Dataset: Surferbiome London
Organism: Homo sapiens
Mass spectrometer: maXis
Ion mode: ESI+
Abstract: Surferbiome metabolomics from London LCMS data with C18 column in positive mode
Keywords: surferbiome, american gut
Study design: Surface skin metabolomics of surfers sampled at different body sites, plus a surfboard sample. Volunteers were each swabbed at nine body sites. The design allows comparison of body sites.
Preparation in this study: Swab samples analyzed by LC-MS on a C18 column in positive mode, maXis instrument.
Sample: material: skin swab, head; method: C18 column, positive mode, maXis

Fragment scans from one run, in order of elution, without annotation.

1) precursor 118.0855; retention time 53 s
118.085 (100), 101.025 (23), 91.051 (19), 89.059 (15), 103.122 (5)

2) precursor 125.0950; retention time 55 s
125.095 (100), 107.083 (67), 81.069 (42), 83.046 (38), 97.100 (36), 97.035 (30), 97.006 (29), 115.996 (26)

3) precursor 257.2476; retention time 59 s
239.143 (100), 257.250 (77), 163.078 (62), 105.036 (46), 158.972 (43), 181.120 (40), 241.141 (38), 199.109 (38), 115.090 (37), 157.122 (37), 199.061 (37), 225.156 (37), 165.051 (35), 241.002 (35), 217.026 (34), 233.923 (33), 101.057 (33), 149.063 (33), 96.053 (32), 157.087 (32), 177.026 (32), 233.100 (32), 133.083 (31), 200.019 (31), 216.031 (31), 159.958 (30), 207.063 (30), 159.029 (29)

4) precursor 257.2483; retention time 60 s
257.247 (100), 239.152 (83), 154.075 (70), 133.092 (63), 185.104 (62), 223.098 (61), 89.060 (60), 164.154 (59), 201.018 (59), 95.083 (57), 239.098 (56), 241.141 (53), 140.082 (52), 199.093 (50), 248.083 (47), 220.226 (46), 191.080 (45), 239.134 (43), 228.059 (39), 179.071 (37), 163.076 (37), 114.090 (36), 251.035 (35), 103.090 (33), 175.098 (30), 239.009 (30), 149.058 (28), 174.016 (21)

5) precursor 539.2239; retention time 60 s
337.105 (100), 225.109 (32), 338.107 (13), 365.129 (13), 335.149 (11), 281.136 (10), 227.111 (10), 240.074 (10), 316.125 (10), 321.139 (10), 519.143 (10), 115.111 (9), 334.051 (9), 383.087 (9), 507.479 (9), 221.029 (9), 337.157 (8), 482.099 (8), 241.104 (8), 227.087 (8), 225.186 (7), 273.138 (7), 269.735 (7), 339.112 (7), 347.136 (7), 225.147 (7), 337.946 (7), 393.112 (7)

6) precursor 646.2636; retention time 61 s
149.059 (100), 337.105 (66), 315.123 (49), 316.123 (17), 363.957 (11), 150.065 (10), 180.041 (10), 401.181 (10), 336.227 (9), 552.592 (9), 591.163 (9), 333.158 (9), 347.173 (9), 355.129 (9), 553.106 (9), 201.041 (9), 446.240 (9), 315.299 (8), 488.064 (8), 300.069 (8), 237.071 (8), 338.110 (8), 283.156 (8), 301.127 (8), 323.062 (8), 363.051 (8), 337.939 (8), 332.146 (7)

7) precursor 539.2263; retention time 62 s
337.106 (100), 225.112 (42), 338.105 (34), 365.135 (18), 339.111 (15), 366.140 (15), 267.159 (13), 507.497 (13), 365.072 (13), 233.075 (12), 255.034 (12), 331.176 (12), 161.008 (11), 268.096 (11), 337.749 (11), 227.120 (11), 227.027 (10), 353.087 (10), 384.088 (10), 537.114 (10), 311.060 (10), 339.189 (10), 260.046 (9), 407.152 (9), 326.195 (9), 198.985 (9), 223.094 (9), 369.121 (8)

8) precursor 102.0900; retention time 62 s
102.090 (100), 100.031 (81), 88.019 (73), 85.027 (57)

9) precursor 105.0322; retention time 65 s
105.032 (100), 90.018 (43)

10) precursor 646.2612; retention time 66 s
149.058 (100), 315.120 (54), 337.103 (47), 338.107 (24), 217.078 (15), 473.130 (14), 149.083 (13), 166.962 (12), 332.193 (12), 303.097 (12), 181.822 (11), 284.154 (11), 150.067 (10), 365.139 (10), 485.139 (10), 180.081 (10), 357.065 (10), 192.997 (10), 315.186 (10), 340.109 (10), 332.139 (9), 484.880 (9), 220.235 (9), 609.200 (9), 189.090 (9), 341.015 (9), 445.262 (9), 455.297 (9)

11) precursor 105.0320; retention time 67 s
105.035 (100), 99.015 (5)

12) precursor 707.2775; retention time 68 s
365.136 (100), 243.092 (26), 202.034 (26), 341.048 (26), 367.142 (23), 485.091 (22), 208.100 (21), 237.019 (21), 294.974 (21), 535.130 (20), 298.021 (20), 449.104 (20), 446.148 (19), 451.103 (19), 167.067 (18), 327.072 (18), 305.093 (18), 548.022 (18), 238.039 (17), 677.013 (17), 528.108 (17), 690.198 (17), 315.126 (17), 147.041 (16), 316.992 (16), 337.095 (16), 453.035 (16), 498.230 (16)

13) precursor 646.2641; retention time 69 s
149.060 (100), 315.123 (43), 337.102 (30), 150.062 (26), 332.149 (18), 316.132 (18), 333.152 (12), 445.228 (11), 327.115 (11), 403.115 (11), 392.119 (10), 334.160 (10), 163.065 (10), 423.047 (10), 313.019 (10), 335.160 (10), 365.145 (10), 278.197 (10), 227.033 (9), 105.032 (9), 404.049 (9), 565.007 (9), 149.084 (9), 187.122 (9), 355.006 (9), 485.161 (9), 501.162 (9), 361.160 (8)

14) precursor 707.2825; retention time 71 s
365.138 (100), 506.257 (21), 560.117 (21), 367.208 (19), 238.079 (19), 521.987 (18), 193.055 (17), 595.462 (15), 211.093 (15), 366.141 (15), 528.090 (15), 426.993 (15), 611.159 (15), 201.808 (14), 311.021 (14), 533.187 (14), 592.971 (14), 700.903 (14), 308.160 (14), 296.034 (14), 505.211 (14), 242.077 (13), 551.103 (13), 577.272 (13), 532.058 (12), 669.776 (12), 580.118 (12), 391.226 (12)

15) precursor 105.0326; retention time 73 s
105.033 (100), 105.071 (26)

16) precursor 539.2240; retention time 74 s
337.104 (100), 225.109 (34), 338.113 (19), 365.134 (13), 335.877 (10), 247.247 (9), 291.085 (9), 501.135 (8), 103.039 (8), 134.961 (8), 343.088 (8), 233.072 (8), 269.125 (8), 273.000 (8), 225.147 (7), 379.121 (7), 488.177 (7), 509.994 (7), 185.079 (7), 319.079 (7), 339.107 (7), 95.124 (6), 207.106 (6), 386.046 (6), 165.093 (6), 341.180 (6), 226.116 (6), 238.981 (6)

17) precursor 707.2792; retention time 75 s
365.137 (100), 366.137 (36), 232.981 (29), 254.058 (26), 353.146 (25), 293.024 (24), 322.008 (23), 366.962 (23), 598.988 (23), 164.072 (22), 676.971 (21), 569.091 (20), 476.105 (19), 519.197 (19), 484.889 (18), 243.105 (18), 257.867 (18), 458.087 (18), 467.113 (17), 389.255 (16), 501.162 (15), 368.159 (15), 377.219 (15), 391.163 (15), 546.831 (14), 388.181 (14), 468.983 (13), 654.156 (13)

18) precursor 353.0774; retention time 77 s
239.175 (100), 223.103 (87), 183.097 (85), 181.077 (82), 209.102 (79), 252.047 (75), 251.013 (74), 190.051 (73), 199.092 (71), 191.063 (65), 270.114 (65), 190.138 (64), 256.042 (64), 268.053 (64), 351.192 (64), 202.088 (61), 199.974 (60), 213.067 (58), 275.185 (58), 287.070 (56), 329.052 (56), 168.035 (55), 225.977 (54), 323.044 (54), 135.097 (52), 267.055 (50), 233.085 (45), 263.091 (45)

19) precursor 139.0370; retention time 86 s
139.038 (100), 97.062 (69), 111.044 (49), 116.963 (38), 120.974 (29), 123.080 (27), 111.884 (26), 111.086 (24), 127.055 (23), 125.024 (22), 112.050 (19), 121.071 (17), 108.011 (12)

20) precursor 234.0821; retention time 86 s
234.083 (100), 91.051 (70), 227.096 (69), 137.101 (62), 159.012 (61), 176.971 (61), 215.085 (61), 122.092 (60), 105.032 (59), 127.073 (58), 107.084 (57), 95.048 (56), 143.105 (55), 145.088 (55), 172.105 (44), 125.091 (43), 199.100 (43), 97.063 (42), 190.135 (42), 181.230 (37), 101.065 (31), 158.108 (6), 185.134 (6)

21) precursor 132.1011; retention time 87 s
132.101 (100), 86.095 (49), 97.873 (11), 113.964 (8), 114.981 (3)

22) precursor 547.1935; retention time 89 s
337.103 (100), 338.106 (23), 233.076 (11), 365.137 (10), 339.122 (8), 195.060 (8), 221.080 (8), 308.984 (8), 353.102 (8), 423.742 (8), 203.066 (7), 526.994 (7), 307.149 (7), 219.107 (7), 384.099 (7), 233.109 (6), 388.205 (6), 299.113 (6), 188.860 (6), 242.999 (6), 272.074 (6), 199.055 (6), 315.122 (6), 336.985 (6), 302.066 (6), 399.078 (6), 545.164 (6), 347.280 (5)

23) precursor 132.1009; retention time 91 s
132.102 (100), 86.095 (61), 81.015 (15), 113.964 (14), 86.115 (14), 101.009 (13), 103.067 (13), 87.101 (12), 86.959 (3)

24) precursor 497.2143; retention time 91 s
337.105 (100), 338.108 (22), 185.081 (13), 153.057 (8), 167.074 (6), 170.064 (5), 347.134 (5), 204.107 (4), 87.044 (4), 145.047 (4), 150.074 (4), 209.079 (4), 153.097 (4), 281.106 (4), 185.117 (4), 241.045 (4), 335.101 (3), 234.985 (3), 268.063 (3), 311.122 (3), 366.129 (3), 494.987 (3), 495.234 (3), 186.084 (3), 251.179 (3), 263.098 (3), 295.182 (3), 355.110 (3)

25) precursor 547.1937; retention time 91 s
337.104 (100), 338.111 (18), 233.079 (14), 407.067 (9), 369.117 (8), 253.109 (6), 383.122 (6), 403.178 (6), 149.058 (5), 365.121 (5), 423.075 (5), 165.090 (5), 233.115 (5), 258.983 (5), 391.049 (5), 167.065 (5), 289.128 (4), 385.101 (4), 265.139 (4), 489.250 (4), 223.091 (4), 167.036 (4), 235.085 (4), 163.075 (4), 209.081 (4), 215.015 (4), 357.937 (4), 437.923 (4)

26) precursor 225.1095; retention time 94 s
225.109 (100), 127.071 (35), 208.151 (32), 113.090 (28), 223.171 (28), 149.102 (28), 145.109 (27), 207.023 (26), 207.141 (26), 209.121 (25), 207.100 (24), 109.028 (23), 96.936 (23), 113.960 (23), 95.083 (22), 173.081 (22), 200.967 (21), 125.095 (21), 98.058 (18), 197.072 (18), 207.052 (18), 182.982 (15), 209.156 (14), 139.074 (8), 183.843 (7)

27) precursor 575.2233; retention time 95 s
365.137 (100), 337.103 (33), 234.090 (32), 261.107 (31), 245.208 (21), 229.078 (20), 305.017 (20), 365.187 (20), 233.066 (19), 365.053 (19), 381.043 (19), 385.148 (18), 153.058 (18), 262.122 (17), 559.741 (17), 156.065 (17), 209.076 (16), 290.990 (16), 491.248 (16), 242.049 (16), 315.094 (16), 519.025 (16), 261.150 (15), 151.070 (15), 233.091 (15), 319.087 (15), 359.107 (15), 359.989 (15)

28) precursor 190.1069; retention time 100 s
157.087 (100), 173.080 (79), 99.045 (59), 154.082 (54), 107.086 (52), 97.100 (52), 153.094 (47), 128.104 (40), 137.063 (40), 152.947 (39), 178.051 (35), 171.102 (33), 105.071 (31)

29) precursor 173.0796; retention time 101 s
155.070 (100), 109.062 (98), 111.043 (90), 137.059 (87), 155.106 (87), 143.110 (66), 83.086 (61), 111.078 (61), 155.125 (57), 99.069 (55), 127.070 (51), 130.964 (51), 114.091 (48), 131.934 (45), 156.110 (45), 155.088 (39), 137.091 (38), 129.086 (36), 157.122 (36), 151.045 (35), 85.063 (33), 132.105 (29), 128.978 (25)

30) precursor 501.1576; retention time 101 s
501.158 (100), 305.131 (37), 150.064 (35), 188.126 (35), 137.055 (34), 395.156 (34), 198.198 (34), 359.150 (33), 400.166 (33), 495.194 (31), 218.989 (29), 315.124 (28), 143.038 (28), 337.091 (28), 256.045 (27), 375.079 (27), 178.027 (26), 216.008 (26), 295.005 (25), 499.215 (25), 182.076 (24), 363.066 (24), 167.062 (24), 270.055 (24), 289.131 (23), 332.157 (23), 383.106 (23), 241.073 (22)

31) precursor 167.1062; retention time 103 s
141.056 (100), 146.040 (78), 111.082 (65), 121.103 (55), 133.094 (55), 95.044 (54), 99.041 (54), 153.089 (54), 126.035 (47), 105.886 (45), 151.096 (45), 93.065 (45), 99.075 (44), 154.030 (44), 129.089 (42), 162.011 (36), 111.013 (34), 151.843 (20), 124.121 (15), 145.093 (6)

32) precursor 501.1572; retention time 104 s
501.153 (100), 338.109 (45), 337.102 (35), 291.081 (28), 343.074 (26), 167.003 (25), 172.055 (25), 304.115 (25), 403.074 (25), 326.001 (25), 341.162 (25), 271.079 (24), 341.103 (24), 498.145 (24), 287.221 (23), 424.115 (23), 285.120 (23), 243.040 (22), 317.186 (22), 471.138 (22), 318.019 (21), 385.167 (20), 219.151 (20), 337.131 (20), 137.061 (19), 365.125 (19), 121.097 (19), 188.126 (19)

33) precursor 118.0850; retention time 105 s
118.084 (100), 106.021 (24), 99.949 (19), 113.969 (17), 91.052 (16)

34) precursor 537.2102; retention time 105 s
337.105 (100), 225.109 (17), 338.110 (16), 199.064 (13), 507.478 (7), 233.073 (7), 224.131 (6), 207.089 (6), 190.111 (6), 222.080 (6), 407.103 (5), 149.063 (5), 267.162 (5), 407.055 (5), 163.053 (5), 224.087 (5), 339.142 (5), 206.977 (5), 502.230 (5), 141.093 (5), 186.083 (5), 282.140 (5), 203.058 (5), 311.080 (5), 223.091 (4), 365.135 (4), 353.079 (4), 405.040 (4)

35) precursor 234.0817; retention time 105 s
153.092 (100), 217.104 (100), 200.125 (83), 164.182 (76), 220.058 (75), 121.068 (73), 117.054 (72), 157.085 (72), 199.095 (69), 181.083 (66), 169.119 (56), 199.128 (56), 121.888 (55), 216.028 (55), 117.071 (50), 109.105 (47), 156.070 (31), 217.034 (28), 208.082 (20), 116.907 (15)

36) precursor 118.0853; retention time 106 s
118.085 (100), 91.052 (26), 101.021 (23), 99.949 (22), 100.072 (21), 87.038 (15), 112.980 (14), 98.972 (8)

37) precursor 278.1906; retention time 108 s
122.059 (100), 164.026 (94), 271.095 (92), 204.073 (91), 101.055 (85), 181.051 (84), 207.140 (79), 205.082 (76), 99.043 (74), 107.073 (74), 187.089 (74), 105.081 (73), 195.076 (73), 138.999 (71), 234.145 (66), 257.092 (66), 181.029 (64), 132.105 (63), 243.120 (62), 251.056 (62), 155.086 (59), 218.143 (59), 128.985 (58), 215.077 (58), 191.085 (57), 211.058 (57), 160.985 (56), 233.130 (55)

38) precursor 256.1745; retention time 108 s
239.149 (100), 163.074 (59), 240.158 (42), 237.219 (36), 167.075 (34), 207.057 (31), 131.987 (31), 149.073 (31), 133.084 (29), 234.111 (29), 95.046 (28), 97.030 (28), 126.051 (27), 191.077 (27), 128.976 (27), 133.099 (27), 197.075 (27), 219.133 (27), 123.078 (26), 137.054 (26), 196.135 (25), 89.061 (25), 163.149 (25), 165.097 (25), 180.076 (25), 151.140 (23), 195.110 (23), 199.058 (23)

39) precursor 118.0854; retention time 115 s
118.087 (100), 99.047 (25), 91.053 (19), 100.949 (15)

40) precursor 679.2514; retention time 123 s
365.137 (100), 337.106 (43), 366.138 (38), 338.109 (10), 337.181 (9), 365.186 (7), 367.143 (6), 335.080 (4), 110.068 (4), 163.086 (4), 239.215 (4), 482.131 (4), 337.148 (4), 257.104 (4), 261.041 (4), 303.762 (4), 105.032 (4), 113.952 (4), 260.190 (4), 383.129 (4), 312.176 (4), 285.056 (4), 385.179 (4), 479.224 (4), 187.089 (4), 333.096 (4), 337.159 (4), 185.088 (4)

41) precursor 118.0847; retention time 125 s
118.086 (100), 89.027 (28), 109.937 (24), 113.960 (19)

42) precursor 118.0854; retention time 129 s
118.085 (100), 89.057 (19)

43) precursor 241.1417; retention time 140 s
241.141 (100), 99.041 (30), 207.134 (29), 223.130 (28), 181.089 (24), 205.124 (23), 109.063 (22), 121.071 (18), 155.110 (16), 179.108 (16), 107.086 (16), 125.098 (16), 127.111 (16), 181.051 (16), 211.069 (16), 165.091 (15), 224.096 (15), 99.057 (15), 103.927 (15), 95.050 (14), 177.132 (14), 164.082 (14), 183.065 (14), 153.088 (14), 106.072 (14), 143.106 (14), 216.048 (14), 147.113 (13)

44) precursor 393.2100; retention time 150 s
393.211 (100), 197.083 (5), 207.055 (3), 331.125 (3), 151.038 (3), 303.142 (3), 163.076 (3), 185.099 (3), 372.233 (3), 133.030 (3), 179.070 (3), 286.225 (3), 242.074 (3), 331.060 (3), 327.179 (3), 137.091 (2), 382.189 (2), 186.044 (2), 119.082 (2), 121.119 (2), 153.090 (2), 238.156 (2), 391.148 (2), 185.039 (2), 287.171 (2), 296.106 (2), 181.126 (2), 211.125 (2)

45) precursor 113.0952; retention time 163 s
95.083 (100), 113.094 (97), 96.078 (20)

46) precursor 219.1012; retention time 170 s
219.101 (100), 195.048 (49), 131.086 (47), 105.031 (45), 189.092 (38), 197.013 (38), 98.013 (37), 161.127 (29), 113.098 (28), 174.061 (27), 141.088 (26), 200.145 (26), 213.874 (26), 202.094 (25), 146.860 (25), 183.104 (25), 184.110 (24), 201.099 (24), 201.108 (24), 203.109 (23), 191.101 (22), 203.058 (21), 95.083 (21), 129.066 (20), 160.990 (20), 176.078 (19), 86.095 (19), 108.038 (19)

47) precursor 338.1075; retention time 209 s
338.107 (100), 125.095 (26), 323.159 (21), 265.725 (17), 107.079 (17), 326.113 (16), 297.136 (16), 184.105 (16), 123.078 (15), 269.200 (15), 199.099 (15), 323.122 (15), 228.095 (14), 159.115 (14), 176.097 (14), 223.139 (14), 230.118 (14), 113.062 (14), 206.934 (14), 222.129 (14), 295.135 (14), 288.118 (13), 336.118 (13), 175.104 (13), 125.133 (13), 199.158 (13), 222.074 (13), 290.180 (13)

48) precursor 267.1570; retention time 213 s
267.158 (100), 249.147 (19), 171.107 (14), 231.134 (13), 165.130 (13), 147.075 (9), 83.086 (9), 166.082 (9), 252.135 (8), 231.102 (8), 111.078 (8), 153.090 (8), 209.156 (8), 151.104 (8), 256.122 (8), 109.102 (8), 101.063 (7), 195.097 (7), 251.202 (7), 147.114 (7), 207.183 (7), 105.067 (7), 123.083 (7), 203.183 (7), 166.064 (7), 163.113 (7), 189.121 (7), 193.120 (7)

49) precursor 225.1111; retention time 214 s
225.109 (100), 209.161 (28), 151.113 (24), 127.074 (22), 207.138 (19), 153.089 (18), 179.107 (18), 123.113 (17), 85.062 (16), 127.110 (15), 105.032 (13), 119.088 (13), 191.145 (12), 131.086 (11), 161.095 (11), 99.083 (11), 167.078 (11), 109.057 (11), 209.082 (11), 83.050 (10), 133.101 (10), 152.122 (10), 99.012 (10), 143.836 (10), 95.085 (10), 143.082 (10), 143.955 (10), 109.102 (10)

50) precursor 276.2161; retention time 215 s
276.217 (100), 171.138 (63), 132.103 (33), 259.149 (14), 233.131 (12), 231.131 (10), 172.137 (10), 243.154 (10), 143.109 (10), 197.125 (10), 191.090 (9), 197.994 (9), 210.094 (9), 190.081 (8), 256.121 (8), 81.072 (8), 241.181 (8), 178.078 (8), 252.925 (8), 181.117 (8), 181.053 (8), 188.104 (7), 151.118 (7), 171.115 (7), 244.063 (7), 238.140 (7), 185.117 (7), 112.855 (7)

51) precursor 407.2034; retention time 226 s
407.203 (100), 233.079 (44), 251.127 (37), 405.186 (26), 234.080 (20), 245.139 (20), 373.186 (18), 389.194 (15), 181.136 (14), 276.139 (14), 227.128 (13), 405.247 (13), 371.198 (13), 229.108 (12), 185.087 (12), 233.114 (11), 370.271 (11), 253.140 (10), 217.146 (10), 193.080 (10), 203.100 (10), 319.127 (10), 168.076 (9), 249.155 (9), 309.166 (9), 137.098 (9), 168.112 (9), 269.073 (9)
